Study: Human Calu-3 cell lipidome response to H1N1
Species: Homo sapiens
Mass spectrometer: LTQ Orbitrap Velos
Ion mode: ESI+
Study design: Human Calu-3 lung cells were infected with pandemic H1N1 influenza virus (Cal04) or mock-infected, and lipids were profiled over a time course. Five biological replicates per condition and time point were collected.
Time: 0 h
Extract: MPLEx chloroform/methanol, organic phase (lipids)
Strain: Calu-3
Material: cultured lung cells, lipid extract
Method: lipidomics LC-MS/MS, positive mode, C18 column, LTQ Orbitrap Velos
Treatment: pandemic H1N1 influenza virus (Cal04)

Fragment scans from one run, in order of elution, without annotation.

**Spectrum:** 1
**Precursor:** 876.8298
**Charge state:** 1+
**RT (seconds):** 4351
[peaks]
549.6055 25
575.5908 63
577.5607 999
579.5082 44
589.7233 27
602.8735 38
603.5468 466
604.5586 31
858.6667 53
859.8617 275

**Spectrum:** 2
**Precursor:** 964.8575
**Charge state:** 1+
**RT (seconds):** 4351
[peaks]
311.2908 459
604.5243 336
626.5058 213
653.5379 276
654.5472 216
659.5909 314
660.5938 579
681.5726 590
682.5718 999
772.0002 211

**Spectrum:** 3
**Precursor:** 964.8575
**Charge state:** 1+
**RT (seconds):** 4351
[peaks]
597.4637 150
625.5657 394
626.6371 185
653.5795 350
654.6797 260
655.6279 134
681.6378 999
682.7008 518
683.6671 138
709.6780 141

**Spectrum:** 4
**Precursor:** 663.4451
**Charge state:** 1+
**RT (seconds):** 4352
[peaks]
551.3903 142
607.4440 999

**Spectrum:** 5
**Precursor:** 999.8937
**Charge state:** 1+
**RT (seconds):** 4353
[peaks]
659.7096 241
671.7416 264
686.8638 284
700.8057 314
938.8257 398
939.8408 410
963.7848 407
981.2006 999
982.1940 776
983.0402 695

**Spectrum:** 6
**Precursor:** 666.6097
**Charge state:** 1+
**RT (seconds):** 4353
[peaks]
101.1246 57
311.2899 999
441.2017 91
496.2650 154
497.2656 252
498.2669 270
550.8575 266
553.3320 130
554.3270 114
568.8708 93

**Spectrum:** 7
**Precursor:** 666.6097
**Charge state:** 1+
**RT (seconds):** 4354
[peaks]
312.3658 238
395.3612 137
493.5392 156
506.6560 215
538.6967 153
554.5048 251
610.4885 999
639.5097 147
644.2914 316
648.5132 662

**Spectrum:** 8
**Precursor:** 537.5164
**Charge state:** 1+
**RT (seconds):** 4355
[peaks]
95.0842 436
109.0998 395
149.0427 350
282.0476 341
282.2752 999
299.0576 326
299.3018 347
300.0575 343
416.0329 291
537.5242 643

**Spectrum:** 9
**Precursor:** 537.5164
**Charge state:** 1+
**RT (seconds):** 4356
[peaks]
225.2573 335
239.2713 167
281.3506 574
297.2823 233
299.2867 152
477.3176 129
479.5647 133
504.2556 323
519.4260 651
520.2120 999

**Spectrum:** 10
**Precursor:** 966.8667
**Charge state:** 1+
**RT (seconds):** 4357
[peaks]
617.5686 182
655.6829 155
683.7209 163
684.6124 288
767.5692 146
906.6594 207
909.1129 152
948.1876 409
949.1448 891
950.1046 999

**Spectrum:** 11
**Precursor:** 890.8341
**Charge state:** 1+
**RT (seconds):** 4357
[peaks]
352.3394 300
509.5817 415
639.4276 292
640.3358 624
725.3286 494
765.2679 483
778.0367 501
854.8136 452
873.9043 999
874.8441 317

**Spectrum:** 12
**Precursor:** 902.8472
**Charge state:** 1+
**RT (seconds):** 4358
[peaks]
479.2406 204
603.6000 380
604.5875 999
623.6147 325
720.9604 202
731.6362 220
859.8904 215
868.3969 233
885.7874 971
886.9971 284

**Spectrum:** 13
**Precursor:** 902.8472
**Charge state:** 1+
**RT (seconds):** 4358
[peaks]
95.0844 96
97.1002 46
111.1158 44
121.0995 87
135.1150 67
184.0704 326
265.2484 162
339.2863 50
603.5256 999
605.5347 42

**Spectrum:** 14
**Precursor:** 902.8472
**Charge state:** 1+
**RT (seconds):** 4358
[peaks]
603.6490 999
622.8090 256
646.3307 327
685.6014 318
826.1946 231
843.7028 971
862.9828 270
867.5004 269
885.0098 941
885.7391 259

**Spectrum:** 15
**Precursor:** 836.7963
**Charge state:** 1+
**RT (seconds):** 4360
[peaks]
569.8652 479
635.5306 423
793.8813 565
803.1041 864
808.7133 785
810.0667 442
810.7977 605
813.8477 477
818.8127 999
821.8137 418

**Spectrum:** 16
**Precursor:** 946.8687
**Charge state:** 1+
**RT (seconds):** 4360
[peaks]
95.0844 388
109.0998 301
563.4948 337
577.5107 368
591.5250 307
619.5566 293
633.5731 296
645.5723 269
647.5881 999
673.6029 646

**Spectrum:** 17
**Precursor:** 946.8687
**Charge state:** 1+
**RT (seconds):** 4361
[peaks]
563.5541 387
577.6223 426
591.5991 388
619.7115 495
633.6375 381
645.6179 343
647.6146 999
661.6973 389
673.6553 634
929.9125 713

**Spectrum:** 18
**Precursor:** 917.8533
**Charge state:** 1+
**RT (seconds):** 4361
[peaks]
184.0708 999
185.0749 227
395.2923 208
416.8353 217
522.0251 203
524.2465 206
574.9491 232
618.5454 320
658.6141 231
792.5072 223

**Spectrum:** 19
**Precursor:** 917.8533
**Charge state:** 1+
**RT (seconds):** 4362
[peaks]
613.7684 13
633.6974 17
634.5349 13
660.6685 24
729.7975 16
746.6207 19
880.9637 26
899.4170 66
900.3396 24
917.8459 999

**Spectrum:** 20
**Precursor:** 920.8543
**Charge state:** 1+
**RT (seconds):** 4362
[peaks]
95.0844 999
97.1000 483
109.0998 727
111.1155 246
121.0995 248
123.1153 406
135.1149 236
619.5557 251
621.5745 194
647.5881 322

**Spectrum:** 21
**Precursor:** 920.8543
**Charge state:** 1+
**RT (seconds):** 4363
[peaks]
587.6841 14
619.5712 42
621.6681 24
635.6145 26
637.5779 15
647.6783 29
663.6981 20
664.7820 19
904.0861 14
920.8668 999

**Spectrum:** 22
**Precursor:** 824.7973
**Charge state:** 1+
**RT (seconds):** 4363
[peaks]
152.0705 64
184.0705 999
185.0746 116
349.0315 54
417.0207 58
551.4962 74
552.4959 131
662.6843 65
738.3162 60
766.5590 75

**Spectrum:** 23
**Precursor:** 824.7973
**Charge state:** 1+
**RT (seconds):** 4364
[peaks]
573.3975 675
639.5204 528
668.5801 785
754.9875 383
766.7017 999
787.1481 657
789.9802 720
798.3252 443
799.6537 773
808.0345 913

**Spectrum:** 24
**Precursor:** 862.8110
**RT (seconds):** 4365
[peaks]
435.4380 175
546.5341 139
563.7020 257
677.5995 134
695.0081 163
750.7247 169
830.2739 152
844.8247 999
845.9425 502
853.4534 320

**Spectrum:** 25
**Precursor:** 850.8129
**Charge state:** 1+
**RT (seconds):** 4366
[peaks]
565.7026 523
566.7284 683
584.8595 266
591.6064 229
592.7288 266
593.6813 673
594.6457 999
595.2506 348
822.9691 253
834.5753 278

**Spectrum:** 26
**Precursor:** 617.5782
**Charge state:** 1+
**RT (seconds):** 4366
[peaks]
95.0844 281
97.1000 999
109.0998 182
111.1154 523
121.0996 99
123.1153 106
125.1308 102
135.1149 96
149.1305 56
617.5817 100

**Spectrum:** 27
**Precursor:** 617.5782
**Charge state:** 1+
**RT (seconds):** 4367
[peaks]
191.1535 197
205.1653 184
289.2641 593
307.3282 963
317.3124 351
335.2771 999
349.4000 237
351.3511 245
363.3093 226
599.4299 212

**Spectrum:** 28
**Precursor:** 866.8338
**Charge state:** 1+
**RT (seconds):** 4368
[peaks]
565.6204 313
566.7523 300
567.6646 304
579.6766 156
585.6624 115
591.7024 172
592.6329 574
593.6357 850
848.9977 295
849.8604 999

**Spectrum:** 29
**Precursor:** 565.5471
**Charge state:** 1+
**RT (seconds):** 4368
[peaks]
95.0843 894
97.1000 851
109.0998 759
111.1153 412
123.1152 381
239.2332 494
282.2747 497
297.2744 387
310.3062 543
565.5485 999

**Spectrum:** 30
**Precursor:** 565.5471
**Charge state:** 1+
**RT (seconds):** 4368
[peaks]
127.1278 201
155.1816 197
169.1365 198
183.2013 285
253.2072 604
281.1678 269
291.3283 408
297.2402 471
308.2658 290
309.2780 999
